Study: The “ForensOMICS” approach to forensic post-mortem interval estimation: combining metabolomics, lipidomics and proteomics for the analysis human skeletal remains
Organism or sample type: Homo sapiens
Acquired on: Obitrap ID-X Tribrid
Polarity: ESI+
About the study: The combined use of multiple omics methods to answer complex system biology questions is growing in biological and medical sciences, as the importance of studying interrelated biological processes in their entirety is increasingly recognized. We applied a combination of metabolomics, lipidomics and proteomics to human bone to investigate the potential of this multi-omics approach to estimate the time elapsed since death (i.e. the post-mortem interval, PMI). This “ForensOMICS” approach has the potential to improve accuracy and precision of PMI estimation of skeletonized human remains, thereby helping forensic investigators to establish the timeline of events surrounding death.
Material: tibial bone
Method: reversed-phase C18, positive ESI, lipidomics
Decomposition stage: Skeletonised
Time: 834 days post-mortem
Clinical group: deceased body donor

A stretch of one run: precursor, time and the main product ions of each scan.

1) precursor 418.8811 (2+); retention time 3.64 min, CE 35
89.0596 11
90.9766 14
94.3596 6
94.7290 5
97.5319 5
97.7147 5
107.8667 5
122.2955 8
126.5747 7
133.0858 8
145.5134 8
149.0231 71
154.3028 7
173.4582 100
173.4673 16
177.0643 10
201.5145 8
203.8665 8
214.4780 9
220.9342 10
267.6900 9
282.7290 9
282.9049 19
339.5902 10
346.6943 9
350.8931 51
435.1888 9
437.0822 12
445.5031 9
473.4718 10
541.1230 10

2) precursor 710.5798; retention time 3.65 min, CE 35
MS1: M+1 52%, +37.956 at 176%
86.0969 100
89.0603 20
103.0672 7
132.1033 8
164.0338 7
164.9066 7
177.1128 9
211.2476 7
231.1721 67
344.2561 9
407.3672 33
435.0721 9
435.3620 31
452.3886 8
552.4398 21
566.4551 11
637.5313 11
665.5244 22

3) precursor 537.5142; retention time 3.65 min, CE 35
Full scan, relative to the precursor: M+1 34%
85.9880 3
89.0594 5
133.0857 6
177.1115 4
179.9123 3
263.3273 3
342.0858 3
374.7103 3
417.7439 3
446.3868 3
467.4339 4
488.9391 3
498.7653 3
537.5136 100

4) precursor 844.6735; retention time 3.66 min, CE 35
89.0595 49
125.9226 14
133.0859 47
238.1281 19
278.0389 19
330.7443 19
444.7728 22
549.2323 18
565.7805 19
844.6691 100

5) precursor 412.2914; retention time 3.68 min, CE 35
87.0439 100
93.0256 42
99.9742 48
240.1542 60

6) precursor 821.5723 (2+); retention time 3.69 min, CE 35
142.9679 20
143.1340 20
147.3352 18
147.3435 27
147.3540 72
147.3645 71
147.3737 36
147.3840 22
147.3918 18
169.7098 20
172.4835 24
173.4558 80
173.4654 100
202.5616 22
217.6107 27
223.8100 23
226.5835 25
231.1703 39
241.8621 25
284.2567 23
320.5496 27
475.6315 27
628.7218 27
823.6012 64
1170.7355 32

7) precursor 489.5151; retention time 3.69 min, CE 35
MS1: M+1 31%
81.0014 2
93.0385 2
106.0649 4
126.9816 2
280.0813 2
299.3637 3
321.8506 2
356.2947 4
362.7929 2
419.4362 6
425.0960 2
471.3368 3
489.5148 100

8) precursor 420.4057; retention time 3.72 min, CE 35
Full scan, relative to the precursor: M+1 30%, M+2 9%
71.0854 100
85.1011 70
86.0469 28
89.0596 33
117.0905 29
145.1555 26
148.9076 26
149.0232 59
167.0551 42
237.1638 52

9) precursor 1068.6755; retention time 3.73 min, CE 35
103.0722 14
107.8649 13
120.0805 20
146.0601 50
162.9924 17
174.0548 100
270.1438 22
281.3315 19
412.4100 21
498.7665 26
498.8120 23
511.3543 33
513.2744 21
529.5013 21
664.8190 24
771.3657 23
839.4973 23
858.8871 23
995.6201 43
1000.6071 35
1023.6130 100
1057.4404 23
1068.6663 30

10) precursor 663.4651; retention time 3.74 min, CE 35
93.9842 1
131.8904 1
218.0269 1
236.0607 1
300.7260 1
327.0779 2
383.1420 3
439.2054 5
495.2676 7
551.3294 4
607.3929 3
613.0724 1
663.4679 100

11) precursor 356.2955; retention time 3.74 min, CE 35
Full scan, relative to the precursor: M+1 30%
66.9205 2
69.9962 2
71.0854 7
81.0698 3
83.0855 3
85.1011 4
90.9765 3
146.0598 3
168.0555 2
193.9431 2
206.9128 2
220.9341 2
227.1272 3
272.8741 2
278.8861 3
328.8644 3
334.3316 2
343.4120 2
356.2954 100

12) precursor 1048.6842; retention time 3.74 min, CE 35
114.9992 57
130.8759 63
143.1851 68
215.8113 81
220.1317 86
241.0380 84
535.4712 100

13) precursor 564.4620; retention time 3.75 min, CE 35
89.0594 85
101.0227 40
104.1069 96
124.0419 40
128.8490 33
133.0861 48
196.0362 33
257.7286 29
275.1998 38
293.2114 100
311.2211 75
325.9998 37
351.8987 39
356.9789 35

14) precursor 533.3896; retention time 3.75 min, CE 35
89.0595 9
487.5005 4
515.4937 100
533.3923 21

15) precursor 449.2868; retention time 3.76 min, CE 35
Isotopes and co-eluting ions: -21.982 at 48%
90.9766 21
114.1289 8
197.8366 9
347.3424 11
381.2986 38
429.4090 8
449.2883 100

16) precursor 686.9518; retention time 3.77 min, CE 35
89.0595 2
103.0388 2
133.0862 1
207.1014 1
224.2584 1
322.3033 1
326.2028 1
397.4144 1
541.2273 1
604.6577 1
657.5729 1
686.9508 100

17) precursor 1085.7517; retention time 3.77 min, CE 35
109.0739 1
114.9323 2
127.8430 2
134.0382 2
143.8313 2
225.2275 3
252.8047 2
304.7902 2
333.3783 2
346.8757 2
382.0583 2
440.4771 2
446.9028 2
478.4948 2
637.1624 3
702.4644 3
871.8173 3
908.8290 3
943.3999 3
1085.7528 100

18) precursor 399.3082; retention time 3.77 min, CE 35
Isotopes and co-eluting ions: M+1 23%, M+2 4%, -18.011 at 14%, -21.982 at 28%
84.0536 1
127.1389 1
129.0547 1
296.2941 1
318.8445 1
333.2491 1
339.2185 1
376.3337 1
399.3083 100

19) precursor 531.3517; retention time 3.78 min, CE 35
312.2779 6
324.1630 7
352.8373 8
363.1623 9
369.6946 8
382.3124 12
401.2683 10
531.3498 100

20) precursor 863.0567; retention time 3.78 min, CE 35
94.9805 2
95.8938 2
95.8967 2
111.1161 2
152.9726 2
153.9314 2
163.9996 3
181.0824 2
200.8102 3
214.0604 3
321.8234 3
507.9352 4
817.3046 3
819.6895 3
863.0546 100

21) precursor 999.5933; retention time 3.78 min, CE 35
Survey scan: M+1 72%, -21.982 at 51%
111.0639 1
111.0688 2
505.3412 2
519.3527 1
622.3978 2
636.4138 1
668.4047 3
682.4195 1
729.7738 1
769.4671 3
783.4822 2
815.4720 4
829.4860 1
882.5504 6
896.5643 3
900.1518 1
914.5344 1
928.5551 7
942.5690 1
999.5926 100

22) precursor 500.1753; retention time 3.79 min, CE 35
72.0737 8
76.9217 7
84.9597 7
84.9867 7
93.0246 7
117.0909 24
133.9577 7
154.8747 8
167.0487 7
175.1326 12
192.9421 7
195.1088 8
233.1744 11
295.1939 17
313.2038 24
385.1366 16
393.9850 9
440.2487 18
441.1253 100
459.1360 16
482.3118 26
500.1748 26

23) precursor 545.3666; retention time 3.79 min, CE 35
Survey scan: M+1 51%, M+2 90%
73.9537 2
112.1026 2
148.8915 2
160.9021 2
280.9596 3
363.1630 4
365.4361 3
425.1539 7
443.1610 5
444.1242 4
481.1028 4
487.3606 6
527.4938 4
538.0603 3
538.1063 2
545.3655 100

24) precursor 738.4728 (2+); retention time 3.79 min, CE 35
132.4885 1
136.1856 1
136.9173 1
140.4879 1
147.3278 1
147.3361 1
147.3454 1
147.3569 3
147.3662 1
147.3775 1
147.3863 1
150.5838 1
173.4598 6
245.4697 1
261.2198 1
341.2657 1
398.1216 1
653.0632 1
655.3893 2
738.4675 100
781.7631 1
968.3767 1
1309.6208 1
1437.7854 1
1437.9446 10
1438.9486 2
1453.9398 12
1454.9434 4

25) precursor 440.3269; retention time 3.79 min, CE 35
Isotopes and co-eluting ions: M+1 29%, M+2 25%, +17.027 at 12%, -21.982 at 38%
376.3195 13
404.3506 100
440.3265 9

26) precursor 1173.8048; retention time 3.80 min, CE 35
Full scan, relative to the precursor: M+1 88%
238.7316 3
248.9377 2
283.3509 2
393.7792 3
423.0140 3
436.7500 3
808.6890 3
901.1212 3
1173.8055 100

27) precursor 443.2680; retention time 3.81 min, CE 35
159.0915 10
275.1101 16
323.2245 19
341.2359 49
377.3217 11
405.3531 100

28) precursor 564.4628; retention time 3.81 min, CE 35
87.0442 73
89.0596 100
89.8888 59
133.0857 92
250.9558 62
320.2620 64

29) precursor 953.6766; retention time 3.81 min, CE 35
105.9658 2
114.0988 1
177.1117 2
204.0262 2
222.2438 2
239.8275 2
376.4173 2
380.2487 2
582.5201 2
829.4514 2
953.6730 100

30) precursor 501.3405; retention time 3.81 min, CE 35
71.0220 1
80.9722 1
94.9871 1
118.8379 1
133.9895 1
218.1272 1
260.2525 1
290.7338 2
319.1375 3
321.7044 1
442.1270 2
443.1260 2
443.3352 3
461.1359 2
501.3399 100

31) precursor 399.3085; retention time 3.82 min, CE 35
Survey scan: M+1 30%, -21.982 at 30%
142.0864 1
177.2296 1
222.9056 1
245.1120 1
296.2957 1
300.8546 1
309.8384 1
318.8451 2
327.1949 1
399.3085 100

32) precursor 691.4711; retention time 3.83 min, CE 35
84.9135 5
86.9236 6
89.0596 11
129.0330 7
133.0858 6
133.1061 5
184.0731 13
283.1752 7
287.1765 6
316.2708 6
389.0731 6
512.3860 6
636.9014 6
691.4697 100

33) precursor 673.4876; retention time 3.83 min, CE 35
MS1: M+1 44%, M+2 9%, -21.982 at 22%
89.0596 5
444.3629 7
489.3679 5
490.3697 24
515.4014 7
530.3936 5
531.3960 17
560.4036 18
561.4063 100
644.4794 13

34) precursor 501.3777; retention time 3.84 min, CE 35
137.8482 3
173.1401 3
201.9252 3
275.1097 4
319.1361 7
442.1279 6
443.1252 5
443.3335 5
458.0417 3
501.3783 100

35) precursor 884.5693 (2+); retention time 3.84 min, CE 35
150.3964 2
157.9227 2
162.2773 2
173.4574 18
173.4667 7
177.6664 2
180.0820 2
199.3748 2
211.6564 2
217.0048 2
230.4808 2
257.7363 2
301.7452 2
305.6549 2
353.8181 2
565.9231 2
884.5718 100
1746.1301 13
1747.1296 3

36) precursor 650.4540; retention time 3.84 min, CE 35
78.8855 93
120.0831 83
146.1863 94
185.0511 91
209.2684 100
312.2424 87
332.7157 100
541.7575 97

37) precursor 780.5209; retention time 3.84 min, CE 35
103.9423 13
144.1560 13
197.0993 20
282.9827 17
365.4005 20
518.1237 22
560.5398 23
564.0113 22
564.6719 24
637.2905 21
780.5241 100

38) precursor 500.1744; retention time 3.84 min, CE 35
76.0433 21
94.9453 23
115.0128 22
117.0908 77
150.8781 25
175.1326 53
362.2127 24
441.1266 100
482.3092 25
483.3505 25
492.8456 25

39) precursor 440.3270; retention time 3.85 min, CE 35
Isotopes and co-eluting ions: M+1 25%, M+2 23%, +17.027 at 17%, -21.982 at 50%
376.3191 12
404.3505 100
440.3289 8

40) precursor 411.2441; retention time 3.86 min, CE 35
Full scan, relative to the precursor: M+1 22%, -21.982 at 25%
109.0627 19
163.8108 18
187.1076 17
241.7900 16
257.3056 18
264.2857 19
291.8836 24
295.6759 16
295.9893 19
329.1773 100
347.1886 36
391.2234 19
